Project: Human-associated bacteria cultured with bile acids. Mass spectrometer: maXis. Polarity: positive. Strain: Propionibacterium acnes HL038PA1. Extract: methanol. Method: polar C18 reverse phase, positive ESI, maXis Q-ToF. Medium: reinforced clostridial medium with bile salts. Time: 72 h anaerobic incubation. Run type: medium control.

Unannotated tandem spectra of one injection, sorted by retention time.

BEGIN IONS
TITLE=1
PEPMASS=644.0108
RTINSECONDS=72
129.1014 262
155.0828 434
159.0815 336
171.0761 319
173.0945 573
173.1300 287
244.1632 352
310.1305 803
365.1693 266
373.1354 471
487.2159 999
488.2152 426
489.2036 283
511.2552 270
END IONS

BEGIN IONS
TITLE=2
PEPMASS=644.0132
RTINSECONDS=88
175.1198 575
212.1280 269
270.1107 273
300.1329 314
351.1414 204
414.1993 239
415.0855 223
457.2082 961
458.2130 216
474.2343 254
486.2426 295
494.2775 204
642.3061 254
644.0110 999
END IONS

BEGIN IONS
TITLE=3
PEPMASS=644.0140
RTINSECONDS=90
86.0598 595
116.0704 670
156.0836 664
175.1194 561
212.1458 465
244.1389 527
246.1158 438
338.1611 458
344.1625 547
474.2249 712
487.1214 445
548.1237 438
642.3184 595
644.0145 999
END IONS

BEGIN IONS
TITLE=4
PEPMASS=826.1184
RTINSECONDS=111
146.0605 44
188.0710 338
205.0971 133
622.0288 999
623.0345 175
END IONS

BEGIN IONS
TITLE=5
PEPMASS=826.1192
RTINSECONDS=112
188.0708 402
205.0982 141
622.0286 999
623.0327 141
END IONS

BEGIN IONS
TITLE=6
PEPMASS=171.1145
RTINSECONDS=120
84.9588 72
88.9502 59
98.0975 138
115.0543 999
116.0580 78
122.0135 41
141.0645 42
142.0683 78
143.0674 138
169.0806 63
END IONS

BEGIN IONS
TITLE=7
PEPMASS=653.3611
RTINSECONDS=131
129.1023 999
140.0839 137
197.1282 351
240.1352 163
286.1819 270
325.2271 140
423.2214 165
465.2483 183
481.2809 165
487.7662 193
564.3266 203
565.3158 147
596.2975 153
653.3604 214
END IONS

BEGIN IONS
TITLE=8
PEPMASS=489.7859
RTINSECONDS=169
86.0966 242
173.1284 466
174.1329 100
201.1265 87
226.1186 325
229.1558 999
230.1597 138
243.1118 101
326.2089 559
327.2119 99
340.1626 514
408.2222 88
425.2521 151
453.2461 215
END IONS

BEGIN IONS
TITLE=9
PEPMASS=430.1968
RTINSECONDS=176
84.0449 190
86.0954 261
129.1035 109
173.0923 101
199.1778 182
270.1318 198
310.1624 240
310.6610 315
316.1465 134
380.6631 999
381.1646 829
407.2004 136
423.1866 137
430.2005 343
END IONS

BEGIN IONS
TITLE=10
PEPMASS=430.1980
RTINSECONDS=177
86.0966 130
110.0715 61
173.0950 63
261.1308 95
287.1628 167
310.1579 271
310.6610 125
311.1643 95
330.1430 182
380.6633 999
381.1604 296
381.6649 92
423.1990 75
430.1962 468
END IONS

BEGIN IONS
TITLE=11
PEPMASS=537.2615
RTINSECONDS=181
86.0968 640
120.0825 272
169.1371 336
182.1169 317
215.1395 775
216.1240 999
259.1116 282
262.1049 483
313.1548 781
325.1704 275
360.9091 279
361.1754 448
495.2350 298
495.7520 298
END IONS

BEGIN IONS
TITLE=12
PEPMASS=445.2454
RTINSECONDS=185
127.0869 96
136.0757 999
137.0794 101
155.0827 294
156.0864 75
217.1350 320
229.1557 703
230.1605 98
235.1437 294
245.1288 342
286.1757 201
302.1516 74
383.2274 284
399.2014 203
END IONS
